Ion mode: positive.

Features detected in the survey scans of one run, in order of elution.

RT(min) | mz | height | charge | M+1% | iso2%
2.54 | 437.754 | 2.0e4 | 2 | 46 | -
2.54 | 304.820 | 9.9e3 | 3 | 55 | -
2.54 | 231.904 | 4.7e3 | - | - | -
2.54 | 874.495 | 4.2e3 | - | - | -
2.54 | 409.860 | 3.7e3 | 3 | 45 | -
2.54 | 521.267 | 3.5e3 | - | - | -
2.54 | 594.804 | 1.1e4 | 2 | 63 | -
2.54 | 456.723 | 8.9e3 | 2 | 65 | -
2.54 | 820.901 | 7.4e3 | 2 | 67 | -
2.54 | 588.772 | 6.1e3 | - | - | -
2.54 | 448.743 | 5.3e3 | - | - | -
2.55 | 560.255 | 9.8e3 | 3 | 81 | -
2.55 | 588.780 | 6.6e3 | - | - | -
2.55 | 588.529 | 6.1e3 | 2 | 69 | -
2.55 | 507.283 | 5.5e3 | 2 | 63 | -
2.55 | 130.159 | 4.9e3 | - | - | -
2.55 | 460.924 | 3.7e3 | - | - | -
2.56 | 327.201 | 2.4e4 | 1 | 16 | -
2.56 | 344.226 | 1.5e4 | 1 | 14 | -
2.56 | 263.138 | 5.9e3 | - | - | -
2.56 | 588.518 | 4.2e3 | - | - | -
2.56 | 481.224 | 5.8e3 | - | - | -
2.57 | 519.248 | 7.9e3 | 2 | 53 | -
2.57 | 257.979 | 4.9e3 | - | - | -
2.57 | 236.999 | 4.5e3 | - | - | -
2.57 | 359.153 | 3.5e3 | - | - | -
2.57 | 547.760 | 1.7e4 | 2 | 55 | -
2.57 | 378.160 | 8.2e3 | 3 | 55 | -
2.57 | 272.933 | 6.7e3 | - | - | -
2.57 | 236.070 | 3.9e3 | - | - | -
2.57 | 528.771 | 3.5e3 | 2 | 54 | -
2.58 | 491.752 | 1.4e4 | 2 | 53 | -
2.58 | 463.912 | 1.0e4 | 3 | 83 | -
2.58 | 372.217 | 7.8e3 | 2 | 45 | -
2.58 | 526.045 | 5.1e3 | 2 | 66 | -
2.58 | 526.302 | 5.3e3 | - | - | -
2.58 | 559.354 | 4.0e3 | - | - | -
2.59 | 246.167 | 8.6e3 | - | - | -
2.59 | 386.729 | 6.2e3 | - | - | -
2.59 | 218.974 | 4.0e3 | - | - | -
2.59 | 147.035 | 3.9e3 | - | - | -
2.59 | 402.170 | 3.9e3 | - | - | -
2.59 | 583.275 | 1.8e4 | 2 | 52 | -
2.59 | 471.595 | 1.1e4 | 3 | 79 | -
2.59 | 472.274 | 5.4e3 | - | - | -
2.59 | 298.039 | 4.8e3 | - | - | -
2.59 | 480.775 | 3.6e3 | - | - | -
2.60 | 394.854 | 3.8e3 | 3 | 53 | -
2.60 | 554.290 | 3.4e3 | - | - | -
2.60 | 456.231 | 1.2e4 | 2 | 50 | -
2.60 | 710.512 | 9.7e3 | - | - | -
2.60 | 834.411 | 7.8e3 | - | - | -
2.60 | 828.753 | 7.3e3 | - | - | -
2.60 | 993.498 | 6.9e3 | - | - | -
2.60 | 993.909 | 5.6e3 | - | - | -
2.60 | 993.304 | 5.6e3 | - | - | -
2.60 | 715.358 | 4.4e3 | - | - | -
2.60 | 715.214 | 4.3e3 | - | - | -
2.60 | 770.736 | 3.8e3 | - | - | -
2.61 | 828.424 | 2.3e4 | - | - | -
2.61 | 827.923 | 2.2e4 | 3 | 147 | -
2.61 | 710.362 | 2.1e4 | - | - | -
2.61 | 621.317 | 1.4e4 | - | - | -
2.61 | 621.448 | 1.4e4 | - | - | -
2.61 | 709.650 | 1.2e4 | 1 | 41 | -
2.61 | 621.572 | 9.6e3 | - | - | -
2.61 | 827.753 | 8.3e3 | - | - | -
2.61 | 993.703 | 7.4e3 | - | - | -
2.61 | 443.196 | 6.0e3 | 3 | 71 | -
2.61 | 305.157 | 5.9e3 | - | - | -
2.61 | 663.791 | 5.8e3 | 2 | 80 | -
2.61 | 834.249 | 5.8e3 | 3 | 122 | -
2.61 | 715.367 | 5.2e3 | - | - | -
2.61 | 435.539 | 4.5e3 | - | - | -
2.61 | 690.747 | 4.5e3 | 2 | 63 | -
2.61 | 653.067 | 4.2e3 | 2 | 40 | -
2.61 | 336.395 | 4.2e3 | - | - | -
2.61 | 621.817 | 4.2e3 | - | - | -
2.61 | 455.511 | 3.5e3 | 3 | 70 | -
2.61 | 671.778 | 1.3e4 | 2 | 72 | -
2.61 | 516.288 | 1.2e4 | 2 | 60 | -
2.61 | 460.837 | 1.1e4 | 3 | 64 | -
2.61 | 621.195 | 8.3e3 | 2 | 75 | -
2.61 | 207.148 | 4.7e3 | - | - | -
2.61 | 395.491 | 3.9e3 | - | - | -
2.61 | 682.762 | 3.3e3 | - | - | -
2.61 | 715.498 | 3.2e3 | - | - | -
2.62 | 745.416 | 7.3e3 | - | - | -
2.62 | 399.521 | 6.1e3 | 3 | 63 | -
2.62 | 573.753 | 5.7e3 | 2 | 61 | -
2.62 | 416.539 | 4.3e3 | - | - | -
2.62 | 373.216 | 4.2e3 | - | - | -
2.62 | 605.327 | 1.0e4 | 2 | 68 | -
2.62 | 403.895 | 8.8e3 | - | - | -
2.62 | 442.591 | 8.8e3 | - | - | -
2.62 | 538.290 | 6.9e3 | 2 | 60 | -
2.62 | 404.224 | 5.4e3 | - | - | -
2.62 | 392.188 | 5.2e3 | - | - | -
2.62 | 397.890 | 3.5e3 | 3 | 97 | -
2.62 | 608.304 | 3.3e3 | - | - | -
2.62 | 574.490 | 3.2e3 | - | - | -
2.62 | 89.507 | 3.2e3 | - | - | -
2.63 | 351.701 | 5.8e3 | 2 | 47 | -
2.63 | 575.340 | 4.0e3 | 2 | 52 | -
2.63 | 177.137 | 3.7e3 | - | - | -
2.63 | 383.897 | 6.7e3 | 3 | 57 | -
2.63 | 502.217 | 4.9e3 | 3 | 73 | -
2.63 | 343.233 | 3.4e3 | - | - | -
2.64 | 733.842 | 7.7e3 | 2 | 76 | -
2.64 | 246.170 | 5.7e3 | - | - | -
2.64 | 762.398 | 3.6e3 | 3 | 77 | -
2.64 | 725.402 | 3.5e3 | 2 | 84 | -
2.65 | 494.777 | 7.3e3 | - | - | -
2.65 | 346.197 | 5.9e3 | 3 | 56 | -
2.65 | 350.110 | 3.9e3 | - | - | -
2.65 | 363.207 | 3.9e3 | - | - | -
2.65 | 495.267 | 3.4e3 | - | - | -
2.65 | 432.224 | 3.4e3 | - | - | -
2.65 | 762.047 | 3.2e3 | - | - | -
2.65 | 458.253 | 5.7e3 | 2 | 58 | -
2.65 | 391.949 | 3.3e3 | - | - | -
2.66 | 388.253 | 2.2e4 | 1 | 17 | -
2.66 | 519.762 | 2.1e4 | 2 | 60 | -
2.66 | 371.226 | 1.2e4 | 1 | 21 | -
2.66 | 491.256 | 7.6e3 | 2 | 59 | -
2.66 | 239.966 | 7.0e3 | - | - | -
2.66 | 593.907 | 3.4e3 | - | - | -
2.66 | 594.105 | 3.3e3 | - | - | -
2.67 | 359.495 | 7.9e3 | 3 | 53 | -
2.67 | 676.584 | 3.9e3 | - | - | -
2.67 | 386.870 | 3.8e3 | - | - | -
2.67 | 362.235 | 3.8e3 | - | - | -
2.67 | 667.091 | 2.0e4 | - | - | -
2.67 | 666.843 | 1.4e4 | 2 | 97 | -
2.67 | 699.102 | 4.1e3 | - | - | -
2.67 | 888.777 | 3.2e3 | 3 | 152 | -
2.68 | 687.317 | 2.4e4 | 2 | 66 | -
2.68 | 667.600 | 7.6e3 | - | - | -
2.68 | 471.532 | 5.3e3 | - | - | -
2.68 | 353.651 | 3.3e3 | - | - | -
2.68 | 377.144 | 4.5e3 | - | - | -
2.68 | 433.190 | 4.1e3 | 3 | 68 | -
2.69 | 417.453 | 2.3e4 | 2 | 44 | -
2.69 | 417.704 | 2.1e4 | - | - | -
2.69 | 814.918 | 1.5e4 | 2 | 85 | -
2.69 | 556.270 | 1.4e4 | 3 | 83 | -
2.69 | 409.217 | 6.6e3 | 2 | 76 | -
2.69 | 373.182 | 5.6e3 | - | - | -
2.69 | 833.891 | 3.8e3 | 2 | 68 | -
2.69 | 328.160 | 1.1e4 | - | - | -
2.69 | 537.612 | 7.9e3 | 3 | 89 | -
2.69 | 672.353 | 6.8e3 | 1 | 37 | -
2.69 | 418.203 | 4.6e3 | - | - | -
2.69 | 672.845 | 4.6e3 | 2 | 56 | -
2.69 | 335.616 | 4.0e3 | - | - | -
2.69 | 413.707 | 3.7e3 | - | - | -
2.69 | 557.262 | 3.4e3 | - | - | -
2.69 | 568.911 | 3.4e3 | - | - | -
2.70 | 575.302 | 1.4e4 | 3 | 83 | -
2.70 | 215.125 | 1.1e4 | - | - | -
2.70 | 328.656 | 5.2e3 | - | - | -
2.70 | 147.091 | 1.2e4 | 1 | 12 | -
2.70 | 759.173 | 1.2e4 | - | - | -
2.70 | 777.633 | 1.1e4 | 2 | 153 | -
2.70 | 759.375 | 6.7e3 | - | - | -
2.70 | 504.924 | 6.2e3 | 3 | 48 | -
2.70 | 373.842 | 5.8e3 | 3 | 63 | -
2.70 | 330.201 | 5.0e3 | - | - | -
2.70 | 575.964 | 4.7e3 | - | - | -
2.70 | 948.206 | 4.5e3 | - | - | -
2.70 | 441.225 | 3.8e3 | - | - | -
2.70 | 560.263 | 3.2e3 | - | - | -
2.71 | 777.882 | 1.6e4 | 2 | 56 | -
2.71 | 758.967 | 1.2e4 | - | - | -
2.71 | 758.773 | 1.1e4 | - | - | -
2.71 | 393.758 | 8.3e3 | - | - | -
2.71 | 504.582 | 7.1e3 | 3 | 82 | -
2.71 | 438.196 | 5.4e3 | - | - | -
2.71 | 526.543 | 5.3e3 | - | - | -
2.71 | 948.720 | 5.2e3 | - | - | -
2.71 | 526.291 | 4.4e3 | 2 | 61 | -
2.71 | 330.205 | 4.3e3 | - | - | -
2.71 | 759.572 | 4.0e3 | - | - | -
2.71 | 701.721 | 3.7e3 | - | - | -
2.71 | 787.367 | 3.6e3 | 2 | 72 | -
2.71 | 701.377 | 3.3e3 | - | - | -
2.72 | 465.920 | 5.8e3 | 3 | 83 | -
2.72 | 118.122 | 5.7e3 | - | - | -
2.72 | 486.589 | 4.8e3 | 3 | 56 | -
2.72 | 583.905 | 3.9e3 | - | - | -
2.72 | 573.302 | 7.2e3 | 2 | 72 | -
2.72 | 516.306 | 6.0e3 | 2 | 49 | -
2.72 | 583.697 | 4.9e3 | - | - | -
2.72 | 511.508 | 4.3e3 | 2 | 53 | -
2.72 | 511.757 | 4.3e3 | - | - | -
2.72 | 698.375 | 4.2e3 | 2 | 76 | -
2.72 | 236.070 | 3.5e3 | - | - | -
2.72 | 583.502 | 3.3e3 | - | - | -
2.73 | 457.787 | 3.4e3 | - | - | -
2.73 | 491.932 | 2.3e4 | 3 | 78 | -
2.73 | 394.873 | 8.9e3 | - | - | -
2.73 | 737.390 | 7.8e3 | 2 | 80 | -
2.73 | 622.799 | 7.3e3 | 2 | 80 | -
2.73 | 591.810 | 3.5e3 | 2 | 114 | -
2.74 | 948.710 | 6.7e3 | - | - | -
2.74 | 948.459 | 6.6e3 | 2 | 83 | -
2.74 | 353.874 | 4.9e3 | 3 | 63 | -
2.74 | 530.308 | 4.6e3 | 2 | 73 | -
2.74 | 478.490 | 3.4e3 | - | - | -
2.74 | 949.205 | 3.2e3 | - | - | -
2.74 | 400.585 | 1.9e4 | 3 | 56 | -
2.74 | 447.564 | 1.1e4 | 3 | 59 | -
2.74 | 556.293 | 3.9e3 | 3 | 115 | -
2.74 | 670.839 | 3.3e3 | 2 | 81 | -
2.75 | 432.278 | 2.4e4 | 1 | 20 | -
2.75 | 365.862 | 5.8e3 | 3 | 75 | -
2.75 | 401.249 | 5.3e3 | - | - | -
2.75 | 405.164 | 5.0e3 | 3 | 49 | -
2.75 | 538.536 | 4.8e3 | 2 | 93 | -
2.75 | 600.873 | 3.9e3 | 2 | 46 | -
2.75 | 607.239 | 3.3e3 | 2 | 55 | -
2.75 | 263.138 | 1.6e4 | - | - | -
2.75 | 415.253 | 8.2e3 | - | - | -
2.75 | 447.569 | 7.6e3 | 3 | 87 | -
2.75 | 118.064 | 5.5e3 | - | - | -
2.75 | 548.291 | 5.4e3 | 2 | 57 | -
2.75 | 538.784 | 5.2e3 | 2 | 35 | -
2.75 | 566.831 | 5.2e3 | 2 | 64 | -
2.75 | 588.266 | 4.3e3 | 2 | 55 | -
2.75 | 465.251 | 3.6e3 | 2 | 48 | -
2.76 | 343.540 | 1.5e4 | 3 | 57 | -
2.76 | 255.945 | 1.2e4 | - | - | -
2.76 | 599.389 | 1.0e4 | - | - | -
2.76 | 360.236 | 6.9e3 | - | - | -
2.76 | 514.804 | 6.2e3 | 2 | 55 | -
2.76 | 300.199 | 5.7e3 | - | - | -
2.76 | 418.555 | 5.6e3 | 3 | 56 | -
2.76 | 231.904 | 5.2e3 | - | - | -
2.76 | 257.975 | 4.7e3 | - | - | -
2.76 | 596.645 | 4.3e3 | 3 | 100 | -
2.76 | 525.868 | 1.8e4 | - | - | -
2.76 | 526.066 | 1.4e4 | - | - | -
2.76 | 525.671 | 1.3e4 | - | - | -
2.76 | 657.079 | 1.1e4 | 2 | 40 | -
2.76 | 343.130 | 8.9e3 | - | - | -
2.76 | 656.829 | 7.7e3 | 2 | 109 | -
2.76 | 526.475 | 3.8e3 | - | - | -
2.76 | 441.265 | 3.2e3 | - | - | -
2.77 | 507.934 | 5.7e3 | 3 | 97 | -
2.77 | 177.952 | 5.2e3 | - | - | -
2.77 | 381.206 | 4.7e3 | - | - | -
2.77 | 381.456 | 4.3e3 | - | - | -
2.77 | 456.483 | 3.8e3 | - | - | -
2.77 | 793.440 | 3.7e3 | - | - | -
2.77 | 413.684 | 3.6e3 | 2 | 48 | -
2.78 | 544.627 | 1.7e4 | 3 | 86 | -
2.78 | 416.200 | 6.9e3 | 2 | 44 | -
2.78 | 536.535 | 4.7e3 | 2 | 65 | -
2.78 | 536.792 | 4.5e3 | 2 | 37 | -
2.78 | 680.355 | 4.0e3 | - | - | -
2.78 | 356.685 | 3.5e3 | - | - | -
2.78 | 106.086 | 8.0e3 | - | - | -
2.78 | 218.974 | 4.3e3 | - | - | -
2.78 | 663.882 | 4.2e3 | - | - | -
2.78 | 531.795 | 3.9e3 | - | - | -
2.78 | 816.433 | 3.5e3 | 2 | 85 | -
2.78 | 632.787 | 3.4e3 | 2 | 85 | -
2.78 | 582.523 | 3.3e3 | - | - | -
2.79 | 442.926 | 1.0e4 | 3 | 84 | -
2.80 | 590.034 | 5.9e3 | 2 | 49 | -
2.80 | 347.175 | 4.8e3 | 3 | 66 | -
2.80 | 147.034 | 3.9e3 | - | - | -
2.80 | 664.390 | 3.4e3 | - | - | -
2.80 | 501.288 | 2.1e4 | 2 | 52 | -
2.80 | 250.605 | 1.1e4 | - | - | -
2.80 | 422.734 | 1.1e4 | 2 | 45 | -
2.80 | 589.785 | 7.5e3 | 2 | 79 | -
2.80 | 472.773 | 6.4e3 | 2 | 55 | -
2.80 | 118.123 | 5.6e3 | - | - | -
2.80 | 274.077 | 4.7e3 | - | - | -
2.80 | 328.653 | 4.4e3 | - | - | -
2.80 | 520.260 | 3.6e3 | 2 | 103 | -
2.81 | 292.086 | 1.6e4 | 1 | 16 | -
2.81 | 330.041 | 1.2e4 | - | - | -
2.81 | 316.062 | 7.1e3 | - | - | -
2.81 | 176.070 | 5.6e3 | - | - | -
2.81 | 530.755 | 5.4e3 | 2 | 96 | -
2.81 | 406.676 | 4.7e3 | - | - | -
2.82 | 371.158 | 4.3e3 | - | - | -
2.82 | 774.393 | 4.1e3 | - | - | -
2.82 | 236.070 | 3.6e3 | - | - | -
2.82 | 703.359 | 3.2e3 | - | - | -
2.82 | 521.784 | 7.5e3 | 2 | 57 | -
2.82 | 231.904 | 5.2e3 | - | - | -
2.82 | 139.987 | 5.1e3 | - | - | -
2.82 | 578.303 | 3.9e3 | 3 | 84 | -
2.83 | 576.626 | 4.4e3 | - | - | -
2.83 | 493.285 | 3.9e3 | - | - | -
2.83 | 459.279 | 3.5e3 | - | - | -
2.83 | 552.280 | 3.4e3 | - | - | -
2.84 | 476.305 | 2.1e4 | - | - | -
2.84 | 481.261 | 1.5e4 | - | - | -
2.84 | 498.944 | 7.7e3 | 3 | 67 | -
2.84 | 690.355 | 5.4e3 | 2 | 54 | -
2.84 | 552.482 | 4.4e3 | - | - | -
2.84 | 576.953 | 4.1e3 | - | - | -
2.84 | 126.994 | 3.8e3 | - | - | -
2.84 | 747.907 | 3.3e3 | 2 | 75 | -
2.84 | 459.991 | 4.0e3 | - | - | -
2.84 | 552.678 | 3.3e3 | - | - | -
2.84 | 335.463 | 3.3e3 | - | - | -
2.85 | 431.998 | 1.7e4 | - | - | -
2.85 | 597.991 | 9.2e3 | - | - | -
2.85 | 308.481 | 8.2e3 | 2 | 22 | -
2.85 | 299.493 | 6.2e3 | 2 | 39 | -
2.85 | 388.006 | 3.7e3 | - | - | -
2.86 | 230.212 | 3.9e3 | - | - | -
2.86 | 565.605 | 6.6e3 | 3 | 95 | -
2.86 | 454.246 | 3.8e3 | 3 | 90 | -
2.86 | 541.755 | 3.7e3 | - | - | -
2.86 | 538.534 | 3.3e3 | - | - | -
2.87 | 500.189 | 9.1e3 | 2 | 48 | -
2.87 | 333.797 | 6.3e3 | 3 | 53 | -
2.87 | 481.219 | 6.0e3 | 1 | 25 | -
2.87 | 469.751 | 2.0e4 | - | - | -
2.87 | 469.501 | 1.7e4 | 2 | 68 | -
2.87 | 625.666 | 9.2e3 | 3 | 83 | -
2.87 | 416.227 | 5.8e3 | - | - | -
2.87 | 961.420 | 4.7e3 | 1 | 47 | -
2.87 | 501.600 | 4.4e3 | 3 | 74 | -
2.87 | 804.370 | 3.9e3 | 2 | 89 | -
2.87 | 322.556 | 3.6e3 | - | - | -
2.88 | 360.186 | 2.5e4 | 3 | 59 | -
2.88 | 393.955 | 2.4e4 | - | - | -
2.88 | 402.687 | 1.9e4 | 2 | 35 | -
2.88 | 402.941 | 1.8e4 | - | - | -
2.88 | 474.909 | 1.6e4 | 3 | 77 | -
2.88 | 539.776 | 1.6e4 | 2 | 61 | -
2.88 | 785.393 | 1.5e4 | 2 | 88 | -
2.88 | 536.584 | 1.4e4 | 3 | 86 | -
2.88 | 521.037 | 9.4e3 | - | - | -
2.88 | 886.519 | 7.3e3 | 1 | 42 | -
2.88 | 322.351 | 4.3e3 | - | - | -
2.88 | 558.749 | 4.1e3 | 2 | 54 | -
2.88 | 372.837 | 3.4e3 | 3 | 72 | -
2.89 | 531.789 | 1.1e4 | 2 | 56 | -
2.89 | 550.765 | 4.0e3 | 2 | 61 | -
2.89 | 698.365 | 3.5e3 | 1 | 51 | -
2.89 | 637.869 | 4.5e3 | - | - | -
2.90 | 257.975 | 4.4e3 | - | - | -
2.90 | 462.743 | 4.2e3 | - | - | -
2.91 | 279.092 | 7.4e3 | - | - | -
2.91 | 445.257 | 5.4e3 | - | - | -
2.91 | 231.907 | 5.2e3 | - | - | -
2.91 | 445.006 | 4.4e3 | 2 | 56 | -
2.91 | 681.368 | 3.5e3 | - | - | -
2.91 | 520.331 | 1.3e4 | - | - | -
2.91 | 525.285 | 9.6e3 | - | - | -
2.91 | 423.258 | 6.0e3 | 2 | 52 | -
2.92 | 394.865 | 6.1e3 | 3 | 61 | -
2.92 | 643.553 | 4.0e3 | - | - | -
2.92 | 750.871 | 3.7e3 | 2 | 80 | -
2.92 | 643.754 | 3.6e3 | - | - | -
2.92 | 612.508 | 3.4e3 | - | - | -
2.92 | 329.855 | 3.2e3 | 3 | 63 | -
2.93 | 572.815 | 1.2e4 | 2 | 50 | -
2.93 | 583.798 | 6.8e3 | 2 | 39 | -
2.93 | 218.151 | 5.7e3 | - | - | -
2.93 | 873.462 | 4.7e3 | 1 | 49 | 29
2.93 | 591.786 | 4.7e3 | 2 | 56 | -
2.93 | 456.209 | 4.6e3 | 2 | 49 | -
2.93 | 435.748 | 3.9e3 | - | - | -
2.93 | 580.654 | 3.4e3 | 3 | 66 | -
2.93 | 304.478 | 3.4e3 | - | - | -
2.93 | 389.201 | 7.1e3 | 3 | 71 | -
2.93 | 437.235 | 4.5e3 | - | - | -
2.93 | 147.035 | 4.2e3 | - | - | -
2.93 | 532.616 | 4.0e3 | - | - | -
2.93 | 661.319 | 3.7e3 | 2 | 74 | -
2.93 | 304.210 | 3.6e3 | - | - | -
2.94 | 528.791 | 5.8e3 | - | - | -
2.94 | 583.284 | 3.5e3 | - | - | -
2.94 | 474.977 | 3.4e3 | - | - | -
2.94 | 621.836 | 3.9e3 | 2 | 78 | -
2.94 | 441.269 | 3.4e3 | - | - | -
2.95 | 400.242 | 1.9e4 | 3 | 68 | -
2.95 | 610.844 | 1.0e4 | - | - | -
2.95 | 514.803 | 8.4e3 | 2 | 64 | -
2.95 | 434.221 | 6.1e3 | - | - | -
2.95 | 671.816 | 4.9e3 | - | - | -
2.95 | 672.308 | 4.4e3 | 2 | 51 | -
2.95 | 618.821 | 3.5e3 | - | - | -
2.95 | 448.213 | 1.9e4 | 3 | 70 | -
2.95 | 571.328 | 1.5e4 | 2 | 61 | -
2.95 | 433.971 | 7.5e3 | 2 | 48 | -
2.95 | 412.879 | 6.9e3 | - | - | -
2.95 | 611.354 | 5.6e3 | 2 | 41 | -
2.95 | 578.282 | 4.0e3 | - | - | -
2.95 | 434.466 | 3.4e3 | - | - | -
2.96 | 257.979 | 4.7e3 | - | - | -
